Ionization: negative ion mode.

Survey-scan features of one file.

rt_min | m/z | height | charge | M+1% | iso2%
1.69 | 1192.049 | 8.2e1 | - | - | -
1.69 | 769.050 | 7.4e1 | - | - | -
1.69 | 290.985 | 4.8e1 | - | - | -
1.70 | 358.013 | 2.5e3 | - | - | -
1.70 | 359.029 | 6.6e2 | - | - | -
1.70 | 360.023 | 5.8e2 | 1 | 16 | -
1.70 | 785.025 | 3.8e2 | 1 | 27 | 33
1.71 | 799.989 | 2.1e2 | - | - | -
1.71 | 274.991 | 9.5e1 | - | - | -
1.71 | 747.072 | 8.9e1 | - | - | -
1.71 | 1160.053 | 5.5e1 | - | - | -
1.71 | 556.962 | 4.8e1 | - | - | -
1.72 | 799.055 | 1.1e2 | - | - | -
1.72 | 771.027 | 7.2e1 | - | - | -
1.73 | 388.012 | 3.4e3 | - | - | -
1.73 | 467.995 | 2.1e2 | 1 | 16 | -
1.73 | 259.014 | 1.5e2 | - | - | -
1.73 | 1190.037 | 1.5e2 | 1 | 61 | -
1.73 | 801.020 | 1.2e2 | - | - | -
1.73 | 135.971 | 6.8e1 | - | - | -
1.73 | 195.032 | 5.4e1 | - | - | -
1.73 | 389.035 | 1.6e3 | - | - | -
1.73 | 829.993 | 3.1e2 | 1 | 31 | 28
1.73 | 391.041 | 2.2e2 | - | - | -
1.73 | 777.081 | 2.0e2 | 1 | 28 | 26
1.73 | 388.504 | 1.0e2 | - | - | -
1.73 | 388.628 | 9.1e1 | - | - | -
1.73 | 392.034 | 7.4e1 | - | - | -
1.73 | 146.027 | 5.2e1 | - | - | -
1.73 | 1223.054 | 5.0e1 | - | - | -
1.74 | 390.033 | 1.3e3 | - | - | -
1.74 | 815.038 | 5.8e2 | 1 | 30 | 33
1.74 | 1219.044 | 1.4e2 | 1 | 121 | 81
1.75 | 332.011 | 1.2e2 | - | - | -
1.75 | 799.064 | 1.2e2 | - | - | -
1.75 | 486.953 | 7.1e1 | - | - | -
1.75 | 538.918 | 6.7e1 | - | - | -
1.84 | 402.051 | 7.4e1 | - | - | -
1.87 | 763.211 | 1.6e2 | 1 | 42 | -
1.88 | 765.227 | 6.1e1 | - | - | -
1.89 | 427.147 | 9.4e1 | - | - | -
1.89 | 611.140 | 9.6e2 | 1 | 24 | 17
1.89 | 665.059 | 1.0e2 | 1 | 32 | -
1.89 | 664.053 | 9.0e1 | - | - | -
1.91 | 513.143 | 1.6e2 | - | - | -
1.93 | 404.071 | 5.7e1 | - | - | -
1.93 | 779.211 | 4.9e1 | - | - | -
1.97 | 515.161 | 1.4e2 | 1 | 27 | -
1.97 | 645.187 | 1.1e2 | - | - | -
1.99 | 763.215 | 1.6e2 | - | - | -
2.00 | 451.058 | 3.6e2 | - | - | -
2.00 | 452.055 | 3.4e2 | 1 | 17 | -
2.00 | 386.055 | 6.0e1 | - | - | -
2.01 | 450.050 | 1.8e3 | - | - | -
2.01 | 647.200 | 1.8e2 | 1 | 30 | -
2.05 | 685.176 | 1.2e2 | - | - | -
2.05 | 685.186 | 1.2e2 | - | - | -
2.10 | 645.188 | 9.4e1 | 1 | 26 | -
2.12 | 402.045 | 1.4e3 | - | - | -
2.12 | 403.055 | 2.5e2 | - | - | -
2.12 | 404.051 | 2.2e2 | - | - | -
2.18 | 340.128 | 1.0e2 | - | - | -
2.22 | 303.072 | 1.5e2 | - | - | -
2.23 | 500.141 | 1.5e2 | - | - | -
2.27 | 798.000 | 1.1e3 | - | - | -
2.27 | 783.045 | 4.0e2 | 1 | 29 | 31
2.27 | 371.993 | 3.9e3 | - | - | -
2.27 | 274.989 | 3.5e2 | - | - | -
2.27 | 531.957 | 2.8e2 | - | - | -
2.27 | 209.990 | 1.2e2 | - | - | -
2.27 | 878.964 | 1.1e2 | - | - | -
2.27 | 1156.096 | 1.0e2 | 1 | 49 | -
2.27 | 320.962 | 1.0e2 | - | - | -
2.27 | 1515.149 | 8.3e1 | - | - | -
2.27 | 614.049 | 7.3e1 | - | - | -
2.27 | 1135.167 | 7.2e1 | - | - | -
2.27 | 1252.019 | 6.9e1 | - | - | -
2.27 | 1491.194 | 5.0e1 | - | - | -
2.27 | 1517.153 | 5.0e1 | - | - | -
2.28 | 451.996 | 3.5e3 | 1 | 13 | 15
2.28 | 745.085 | 3.4e3 | 1 | 27 | 23
2.28 | 373.020 | 3.4e3 | - | - | -
2.28 | 374.023 | 3.4e3 | 1 | 9 | -
2.28 | 372.632 | 2.7e3 | - | - | -
2.28 | 372.489 | 2.4e3 | - | - | -
2.28 | 372.325 | 1.3e3 | - | - | -
2.28 | 1172.059 | 1.2e3 | 1 | 57 | 51
2.28 | 825.046 | 1.0e3 | 1 | 28 | 33
2.28 | 1171.054 | 7.6e2 | - | - | -
2.28 | 665.134 | 6.4e2 | 1 | 25 | 20
2.28 | 130.032 | 5.9e2 | 1 | 10 | 7
2.28 | 372.893 | 4.4e2 | - | - | -
2.28 | 373.262 | 3.9e2 | - | - | -
2.28 | 374.597 | 3.7e2 | - | - | -
2.28 | 1118.144 | 3.5e2 | 1 | 46 | 40
2.28 | 241.002 | 2.8e2 | - | - | -
2.28 | 373.609 | 2.3e2 | - | - | -
2.28 | 290.985 | 2.0e2 | - | - | -
2.28 | 905.001 | 1.7e2 | - | - | -
2.28 | 195.033 | 1.6e2 | - | - | -
